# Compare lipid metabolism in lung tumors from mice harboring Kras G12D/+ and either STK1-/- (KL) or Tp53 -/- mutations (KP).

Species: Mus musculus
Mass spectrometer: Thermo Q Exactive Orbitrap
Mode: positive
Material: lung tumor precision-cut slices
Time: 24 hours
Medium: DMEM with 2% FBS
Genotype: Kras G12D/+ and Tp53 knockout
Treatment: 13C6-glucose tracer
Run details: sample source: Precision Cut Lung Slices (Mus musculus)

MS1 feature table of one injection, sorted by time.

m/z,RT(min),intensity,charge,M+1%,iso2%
906.791,12.02,2.1e6,-,-,-
756.603,12.02,1.7e6,-,-,-
754.595,12.02,1.3e6,-,-,-
700.528,12.02,1.1e6,-,-,-
859.653,12.03,6.2e6,1,64,23
815.992,12.03,2.8e6,2,88,-
1553.124,12.03,2.7e6,1,60,49
900.801,12.03,2.3e6,1,72,-
522.597,12.03,2.3e6,-,-,-
712.528,12.03,1.5e6,-,-,-
925.805,12.03,1.5e6,-,-,-
1530.147,12.03,1.5e6,-,-,-
1535.078,12.03,1.4e6,-,-,-
1463.124,12.03,1.2e6,-,-,-
752.728,12.03,1.2e6,-,-,-
1577.121,12.03,8.9e5,-,-,-
719.605,12.04,3.6e6,1,43,-
1265.846,12.04,2.8e6,1,59,-
920.769,12.04,2.7e6,-,-,-
858.600,12.04,2.5e6,1,58,-
861.610,12.04,2.2e6,-,-,-
625.519,12.04,2.1e6,-,-,-
1509.066,12.04,1.8e6,1,63,62
1504.112,12.04,1.8e6,-,-,-
1532.145,12.04,1.4e6,-,-,-
1532.068,12.04,1.3e6,1,95,-
975.820,12.04,1.3e6,-,-,-
788.519,12.04,1.3e6,-,-,-
816.574,12.04,9.8e5,-,-,-
531.462,12.04,8.6e5,-,-,-
776.559,12.04,7.8e5,-,-,-
1456.074,12.04,6.8e5,-,-,-
512.197,12.04,5.4e6,1,32,-
889.021,12.04,4.0e6,2,121,-
946.782,12.04,3.7e6,1,57,-
704.522,12.04,3.1e6,1,47,-
1777.036,12.04,2.4e6,1,71,35
814.560,12.04,1.6e6,1,63,-
738.540,12.04,1.5e6,-,-,-
902.029,12.04,1.4e6,2,87,-
736.529,12.04,1.3e6,-,-,-
974.750,12.04,1.2e6,1,71,-
974.816,12.04,1.2e6,-,-,-
1498.125,12.04,1.0e6,-,-,-
907.794,12.04,1.0e6,-,-,-
752.589,12.04,9.5e5,-,-,-
1485.157,12.04,9.1e5,1,68,-
804.574,12.04,8.6e5,-,-,-
789.546,12.04,7.3e5,-,-,-
846.754,12.05,2.8e6,1,67,24
824.769,12.05,2.2e6,1,67,-
970.785,12.05,2.0e6,1,64,-
657.235,12.05,1.6e6,1,46,-
601.519,12.05,1.5e6,-,-,-
774.543,12.05,1.3e6,-,-,-
632.509,12.05,1.3e6,-,-,-
922.776,12.05,1.1e6,-,-,-
1630.978,12.05,8.1e5,1,125,-
1432.072,12.05,7.1e5,-,-,-
796.584,12.06,5.8e6,-,-,-
1432.111,12.06,2.7e6,1,57,74
1194.818,12.06,1.4e6,-,-,-
862.614,12.06,1.2e6,1,64,-
780.588,12.06,1.2e6,-,-,-
753.590,12.06,1.0e6,-,-,-
781.591,12.06,9.6e5,-,-,-
837.547,12.06,9.6e5,1,83,-
798.591,12.06,8.0e5,-,-,-
837.609,12.07,5.5e6,1,47,24
820.584,12.07,5.1e6,1,48,-
794.619,12.07,3.0e6,-,-,-
801.642,12.07,2.5e6,-,-,-
1575.151,12.07,2.2e6,-,-,-
1577.163,12.07,1.7e6,1,75,-
1506.168,12.07,1.0e6,-,-,-
755.540,12.07,7.9e5,-,-,-
797.628,12.08,5.1e6,1,62,75
1476.097,12.08,3.6e6,1,86,50
792.610,12.08,2.0e6,-,-,-
728.603,12.08,1.1e6,-,-,-
803.648,12.08,8.7e5,-,-,-
1466.116,12.09,4.6e6,1,73,-
1479.110,12.09,3.0e6,1,103,-
823.593,12.09,2.1e6,1,44,-
1530.188,12.09,1.9e6,1,109,-
807.635,12.09,1.2e6,-,-,-
1458.151,12.09,8.3e5,-,-,-
1538.181,12.09,6.6e5,-,-,-
1465.169,12.10,5.1e6,1,60,45
1408.074,12.10,3.1e6,1,89,45
1426.118,12.10,1.2e6,-,-,-
676.528,12.11,2.4e6,1,38,-
1411.086,12.11,2.1e6,1,57,-
1508.265,12.12,1.2e6,-,-,-
1511.169,12.13,1.8e6,-,-,-
778.536,12.13,1.3e6,-,-,-
1513.179,12.14,2.0e6,-,-,-
799.594,12.15,3.1e6,-,-,-
1496.046,12.15,2.3e6,1,104,-
1438.120,12.16,2.4e6,1,61,-
